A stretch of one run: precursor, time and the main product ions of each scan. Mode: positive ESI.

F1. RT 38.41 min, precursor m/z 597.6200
- 298.346 52
- 299.330 100
- 300.327 53
- 537.313 3
- 579.474 9
- 580.481 12

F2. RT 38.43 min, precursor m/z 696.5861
- 399.396 36
- 572.600 7
- 576.289 7
- 577.637 27
- 598.573 28
- 599.615 100
- 609.488 34
- 620.427 8
- 637.593 13
- 638.466 18
- 640.512 13
- 678.491 34
- 679.560 42
- 696.580 58

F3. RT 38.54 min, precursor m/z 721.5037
- 184.012 96
- 597.605 31
- 601.443 20
- 606.643 42
- 623.637 51
- 627.417 9
- 636.434 11
- 659.770 9
- 661.500 27
- 663.532 41
- 675.543 9
- 677.373 12
- 703.352 100
- 704.425 35

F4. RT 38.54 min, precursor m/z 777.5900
- 120.965 7
- 137.899 3
- 184.072 100
- 185.075 10
- 283.018 5
- 340.885 4
- 398.757 4
- 399.063 4
- 481.228 3
- 566.294 3
- 634.390 3
- 653.595 6
- 657.574 7
- 679.557 14

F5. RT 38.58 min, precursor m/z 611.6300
- 149.044 17
- 221.083 25
- 222.083 11
- 239.093 14
- 281.049 10
- 285.008 13
- 286.007 9
- 299.060 15
- 300.060 10
- 355.068 77
- 356.068 100
- 357.065 14
- 401.983 9
- 416.034 11

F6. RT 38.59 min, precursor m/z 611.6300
- 221.037 8
- 281.108 7
- 282.139 5
- 313.362 6
- 355.099 89
- 356.084 100
- 357.081 56
- 371.113 6
- 372.176 6
- 555.422 4
- 578.198 5
- 579.218 4
- 593.487 12
- 594.337 10

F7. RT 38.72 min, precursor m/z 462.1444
- 443.408 11
- 445.040 100
- 446.169 3

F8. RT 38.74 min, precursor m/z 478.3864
- 295.242 31
- 296.288 9
- 300.356 15
- 415.341 10
- 418.484 6
- 420.449 6
- 434.499 6
- 442.655 8
- 443.653 6
- 446.391 10
- 459.475 19
- 460.452 100
- 461.428 46
- 462.382 6

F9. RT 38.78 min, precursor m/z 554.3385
- 117.083 5
- 129.047 4
- 207.047 100
- 221.048 23
- 235.053 4
- 311.122 10
- 325.197 7
- 415.300 4
- 441.257 7
- 494.423 3
- 519.293 52
- 535.634 5
- 536.508 32
- 537.496 46

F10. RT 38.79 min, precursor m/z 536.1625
- 117.069 4
- 147.065 4
- 149.044 53
- 167.054 14
- 221.083 10
- 223.062 10
- 239.093 6
- 281.049 60
- 299.060 100
- 326.964 5
- 341.015 8
- 344.974 21
- 359.026 16
- 415.034 47

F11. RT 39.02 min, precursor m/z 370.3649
- 352.419 100
- 353.368 3

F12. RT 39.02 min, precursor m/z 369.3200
- 99.043 1
- 109.101 1
- 149.045 1
- 270.314 1
- 271.317 1
- 324.324 7
- 327.077 2
- 340.356 2
- 341.359 2
- 350.339 1
- 351.343 2
- 369.324 100

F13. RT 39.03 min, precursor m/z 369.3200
- 175.095 6
- 243.212 9
- 271.337 5
- 281.167 7
- 309.366 10
- 311.257 5
- 313.214 7
- 323.349 6
- 324.337 61
- 327.110 15
- 340.393 11
- 341.345 23
- 350.404 6
- 351.316 100

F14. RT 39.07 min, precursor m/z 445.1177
- 341.122 4
- 426.414 4
- 427.346 12
- 429.090 100

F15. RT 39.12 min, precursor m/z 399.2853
- 199.067 12
- 255.197 16
- 273.217 6
- 299.168 100
- 339.331 4
- 343.352 4
- 381.367 39
- 382.360 4

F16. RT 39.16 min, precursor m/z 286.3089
- 69.084 4
- 97.065 6
- 177.088 10
- 187.144 6
- 226.125 14
- 230.158 4
- 242.216 3
- 244.144 6
- 250.181 5
- 251.152 7
- 258.306 4
- 268.271 100
- 269.194 61
- 270.111 7

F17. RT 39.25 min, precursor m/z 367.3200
- 109.073 7
- 123.094 8
- 191.212 9
- 227.250 6
- 233.200 7
- 255.191 6
- 269.236 6
- 297.330 7
- 307.248 8
- 309.277 12
- 311.312 8
- 331.320 30
- 339.301 7
- 349.313 100

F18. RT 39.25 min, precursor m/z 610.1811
- 149.044 15
- 167.054 4
- 221.083 24
- 239.093 15
- 266.997 4
- 281.049 12
- 285.008 27
- 299.060 20
- 344.974 5
- 355.068 100
- 400.982 10
- 415.034 10
- 418.993 8

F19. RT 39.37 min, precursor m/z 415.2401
- 117.048 12
- 131.028 21
- 167.088 9
- 193.130 9
- 207.081 69
- 233.168 10
- 310.350 19
- 311.232 100
- 337.210 44
- 357.218 8
- 359.329 8
- 396.454 14
- 397.433 48
- 398.440 17

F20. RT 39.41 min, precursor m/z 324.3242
- 111.131 5
- 142.148 4
- 156.170 4
- 170.176 3
- 184.081 3
- 198.197 6
- 212.261 5
- 240.297 5
- 246.182 4
- 254.250 6
- 268.250 7
- 306.340 14
- 307.229 10
- 324.325 100

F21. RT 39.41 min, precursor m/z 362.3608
- 95.085 86
- 97.064 65
- 99.044 87
- 107.967 62
- 109.100 98
- 110.104 59
- 121.100 58
- 123.116 56
- 138.057 100
- 178.823 56
- 254.285 78
- 297.825 61
- 344.284 60
- 344.331 71

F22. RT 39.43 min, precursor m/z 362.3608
- 121.064 9
- 189.172 11
- 205.229 12
- 235.125 9
- 241.098 9
- 287.309 10
- 292.246 10
- 302.077 14
- 303.068 16
- 304.311 9
- 320.265 12
- 327.198 26
- 344.392 90
- 345.212 100

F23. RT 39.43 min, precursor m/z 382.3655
- 95.085 10
- 97.101 10
- 109.100 9
- 113.059 13
- 270.313 6
- 282.314 72
- 298.309 10
- 322.345 100
- 323.329 53
- 352.355 13
- 354.370 11
- 364.355 38
- 365.340 8
- 382.371 81

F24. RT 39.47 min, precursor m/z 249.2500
- 118.118 28
- 132.098 100
- 189.242 3
- 231.221 12

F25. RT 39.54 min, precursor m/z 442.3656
- 131.005 5
- 313.174 23
- 357.187 8
- 367.799 5
- 369.168 100
- 382.429 5
- 383.322 4
- 424.374 16
- 425.314 13

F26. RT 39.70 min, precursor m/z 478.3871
- 179.121 4
- 300.313 100
- 301.222 4
- 419.245 4
- 442.464 4
- 443.445 3
- 446.414 3
- 459.741 5
- 460.438 37
- 461.295 24
- 478.393 23

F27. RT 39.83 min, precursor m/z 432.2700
- 154.146 10
- 210.993 7
- 311.246 10
- 312.320 8
- 314.237 7
- 319.091 8
- 320.884 54
- 322.936 30
- 343.127 7
- 344.089 20
- 376.307 4
- 404.401 7
- 414.361 100
- 415.258 99

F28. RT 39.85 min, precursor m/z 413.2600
- 245.187 24
- 255.156 20
- 269.223 14
- 279.221 46
- 301.132 79
- 313.230 12
- 335.247 15
- 352.370 22
- 353.363 17
- 355.273 14
- 357.293 29
- 377.375 15
- 395.304 100
- 396.346 30

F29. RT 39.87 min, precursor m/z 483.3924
- 283.298 9
- 323.318 8
- 385.304 7
- 398.141 8
- 399.205 12
- 423.329 26
- 424.319 7
- 425.341 22
- 427.409 12
- 447.348 9
- 448.401 12
- 464.686 13
- 465.428 100
- 466.462 50

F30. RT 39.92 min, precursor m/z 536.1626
- 117.069 7
- 147.065 4
- 149.044 52
- 167.055 15
- 221.083 10
- 223.062 11
- 239.094 7
- 281.050 60
- 299.060 100
- 326.964 5
- 341.016 8
- 344.974 19
- 359.027 14
- 415.034 45

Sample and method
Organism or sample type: Homo sapiens
MS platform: LTQ Orbitrap Velos
Run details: method: lipidomics, positive mode, LC-MS/MS, LTQ Orbitrap Velos; extract: MPLEx chloroform/methanol, lipid phase; treatment: icMERS-CoV infection; material: primary human airway epithelial cells; time: 48 h
Dataset: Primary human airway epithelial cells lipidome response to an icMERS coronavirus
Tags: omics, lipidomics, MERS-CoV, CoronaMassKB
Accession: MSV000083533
